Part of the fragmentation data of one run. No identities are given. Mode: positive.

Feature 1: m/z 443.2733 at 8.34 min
87.042 0.39, 95.080 0.57, 185.073 0.39, 191.182 0.72, 211.089 0.45, 215.143 0.38, 215.184 0.40, 217.214 0.40, 225.201 0.51, 234.128 0.41, 287.289 0.46, 326.197 0.53, 393.086 0.59, 441.339 1.00

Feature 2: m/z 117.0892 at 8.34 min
100.074 1.00

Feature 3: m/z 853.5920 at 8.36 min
175.119 0.31, 183.038 0.24, 207.150 0.32, 226.983 0.26, 434.272 0.29, 473.281 0.24, 541.253 0.24, 587.273 0.21, 808.010 1.00, 808.958 0.28, 810.016 0.24, 850.059 0.22, 851.567 0.40, 853.602 0.53

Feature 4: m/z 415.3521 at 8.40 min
85.086 0.61, 95.087 0.67, 99.043 0.65, 137.136 1.00, 141.098 0.62, 151.153 0.99, 185.167 0.67, 186.130 0.62, 223.192 0.73, 224.044 0.57, 227.196 0.54, 229.216 0.63, 237.093 0.81, 295.116 0.52

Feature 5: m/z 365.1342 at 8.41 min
109.105 0.26, 111.067 0.14, 125.088 0.14, 150.027 0.14, 165.163 0.15, 168.067 0.13, 243.106 0.22, 255.171 0.17, 322.327 0.14, 327.148 0.14, 347.230 0.15, 363.196 0.13, 363.238 0.29, 365.136 1.00

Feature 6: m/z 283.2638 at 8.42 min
95.078 0.19, 97.094 0.41, 109.098 0.19, 111.110 0.19, 121.095 0.17, 125.130 0.20, 135.103 0.19, 149.126 0.29, 177.154 0.18, 219.199 1.00, 228.202 0.20, 237.214 0.82, 238.237 0.19, 251.221 0.20

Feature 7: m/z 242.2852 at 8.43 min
85.093 0.09, 98.060 0.08, 98.985 0.08, 149.074 0.06, 171.122 0.06, 200.997 0.05, 201.052 0.09, 239.083 0.08, 242.286 1.00

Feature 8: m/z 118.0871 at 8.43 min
117.094 0.06, 118.086 1.00, 118.122 0.14

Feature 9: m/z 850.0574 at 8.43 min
245.960 0.16, 256.156 0.13, 291.235 0.13, 293.202 0.15, 313.238 0.14, 374.006 0.13, 675.936 0.20, 676.004 0.20, 676.995 0.13, 807.957 0.56, 808.015 1.00, 809.003 0.42, 809.091 0.14, 848.543 0.24

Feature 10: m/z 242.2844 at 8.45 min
205.188 0.08, 242.284 1.00

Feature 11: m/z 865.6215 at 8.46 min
112.124 0.64, 115.072 0.62, 245.220 0.55, 421.232 0.48, 439.330 0.47, 469.276 0.75, 470.284 1.00, 471.231 0.48, 471.290 0.86, 472.294 0.46, 477.348 0.96, 807.424 0.51, 845.574 0.50, 863.569 0.45

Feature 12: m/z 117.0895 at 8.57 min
114.963 1.00

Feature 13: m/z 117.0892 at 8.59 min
116.104 0.70, 116.216 0.23, 116.706 0.13, 117.067 1.00, 117.103 0.41

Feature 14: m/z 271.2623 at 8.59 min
101.062 0.15, 179.108 0.11, 186.184 0.11, 188.183 0.11, 205.164 0.14, 209.147 0.15, 211.130 0.16, 235.157 0.12, 243.202 0.08, 243.242 0.25, 248.057 0.08, 261.242 0.13, 269.160 0.10, 271.266 1.00

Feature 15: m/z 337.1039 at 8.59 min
97.103 0.19, 114.083 0.11, 115.081 0.06, 156.138 0.12, 198.131 0.07, 209.078 0.10, 253.048 0.06, 303.307 0.12, 321.319 0.23, 322.307 0.05, 335.203 0.21, 335.240 0.05, 335.273 0.04, 337.108 1.00

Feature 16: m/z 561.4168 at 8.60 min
115.111 0.40, 117.091 0.37, 159.140 0.11, 173.152 0.41, 175.135 0.59, 229.121 0.11, 231.208 0.15, 233.152 0.13, 233.177 0.45, 321.228 0.11, 558.447 1.00, 559.378 0.16, 559.462 0.32, 559.530 0.15

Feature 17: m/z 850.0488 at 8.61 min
248.915 0.06, 297.930 0.04, 431.943 0.04, 523.961 0.04, 563.975 0.10, 583.974 0.05, 675.981 0.13, 694.012 0.06, 695.990 0.04, 808.004 1.00, 809.005 0.18, 847.590 0.09, 848.547 0.04, 850.058 0.29

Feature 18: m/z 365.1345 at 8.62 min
187.153 0.06, 239.071 0.08, 241.216 0.08, 243.100 0.10, 283.156 0.08, 303.156 0.09, 347.256 0.07, 348.228 0.03, 349.309 0.04, 363.224 0.11, 363.273 0.02, 363.330 0.09, 365.138 1.00

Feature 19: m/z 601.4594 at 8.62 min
117.092 0.40, 155.072 0.16, 173.115 0.15, 173.152 0.48, 229.000 0.16, 231.100 0.13, 271.171 0.16, 285.270 0.23, 333.186 0.19, 339.286 0.15, 345.194 0.19, 529.409 0.17, 599.447 0.42, 601.453 1.00

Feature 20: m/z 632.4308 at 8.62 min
157.119 0.35, 176.165 0.27, 177.149 0.29, 195.137 0.25, 217.108 0.27, 235.149 0.25, 241.218 0.25, 249.170 0.26, 273.203 0.36, 557.398 0.27, 629.504 0.45, 629.556 0.25, 630.473 0.44, 632.440 1.00

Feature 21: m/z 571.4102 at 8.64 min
81.030 0.18, 101.094 0.16, 115.111 0.73, 117.090 0.50, 173.151 1.00, 175.131 0.30, 185.132 0.09, 214.155 0.14, 231.195 0.27, 233.174 0.37, 243.172 0.18, 289.234 0.14, 291.215 0.11, 485.339 0.10

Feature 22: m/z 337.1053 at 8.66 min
114.091 0.55, 194.160 0.89, 198.176 0.58, 198.995 0.35, 256.255 0.37, 265.254 0.55, 277.129 0.53, 281.089 0.61, 297.301 0.43, 303.286 0.75, 311.865 0.67, 321.306 1.00, 335.215 0.65, 335.350 0.51

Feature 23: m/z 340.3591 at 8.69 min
152.134 0.56, 196.113 0.68, 225.212 0.50, 226.189 0.36, 235.087 0.36, 266.241 0.24, 268.254 0.38, 303.300 0.38, 323.144 0.33, 323.182 0.36, 325.186 0.27, 337.936 0.27, 338.185 0.37, 338.336 1.00

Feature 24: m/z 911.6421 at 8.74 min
139.056 1.00, 157.122 0.65, 227.205 0.59, 266.128 0.69, 282.308 0.71, 375.034 0.75, 399.157 0.53, 467.812 0.70, 555.473 0.70, 613.285 0.70, 749.525 0.53, 830.601 0.53, 909.792 0.81, 911.637 0.91

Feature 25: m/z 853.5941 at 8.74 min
160.118 0.28, 175.130 0.37, 279.149 0.28, 319.973 0.34, 330.972 0.26, 429.293 0.29, 675.972 0.28, 808.013 1.00, 808.958 0.38, 809.025 0.52, 809.096 0.49, 850.058 0.32, 850.118 0.29, 850.181 0.27

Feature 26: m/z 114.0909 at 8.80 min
114.061 0.28, 114.085 1.00

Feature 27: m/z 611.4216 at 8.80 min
115.111 0.26, 117.091 0.09, 173.153 0.30, 174.158 0.10, 185.141 0.12, 231.194 0.07, 243.177 0.13, 272.207 0.07, 423.238 0.07, 594.575 0.11, 609.370 0.07, 609.441 0.09, 609.510 0.08, 611.423 1.00

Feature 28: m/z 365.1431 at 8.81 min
101.053 0.94, 155.098 0.80, 179.178 0.54, 183.110 0.66, 195.111 1.00, 196.009 0.62, 209.071 0.54, 233.110 0.58, 243.174 0.72, 251.122 0.61, 265.242 0.56, 266.153 0.63, 305.191 0.59, 307.156 0.73

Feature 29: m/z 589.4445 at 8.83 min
101.096 0.10, 115.074 0.11, 115.111 0.57, 117.091 1.00, 118.095 0.08, 173.155 0.68, 174.158 0.12, 175.133 0.86, 231.197 0.12, 233.177 0.34, 234.179 0.07, 291.217 0.21, 349.265 0.11, 407.306 0.08

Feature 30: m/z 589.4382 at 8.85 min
101.097 0.07, 115.072 0.16, 115.110 0.61, 117.088 1.00, 118.090 0.10, 173.152 0.73, 174.151 0.07, 175.130 0.91, 176.134 0.08, 231.191 0.11, 233.171 0.48, 234.176 0.09, 291.216 0.25, 349.255 0.18

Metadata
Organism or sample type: Homo sapiens
MS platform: maXis
Preparation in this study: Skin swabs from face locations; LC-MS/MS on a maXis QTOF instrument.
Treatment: no cleanser (washout, water only)
Time: end of washout, week 4
Material: facial skin swab
Dataset: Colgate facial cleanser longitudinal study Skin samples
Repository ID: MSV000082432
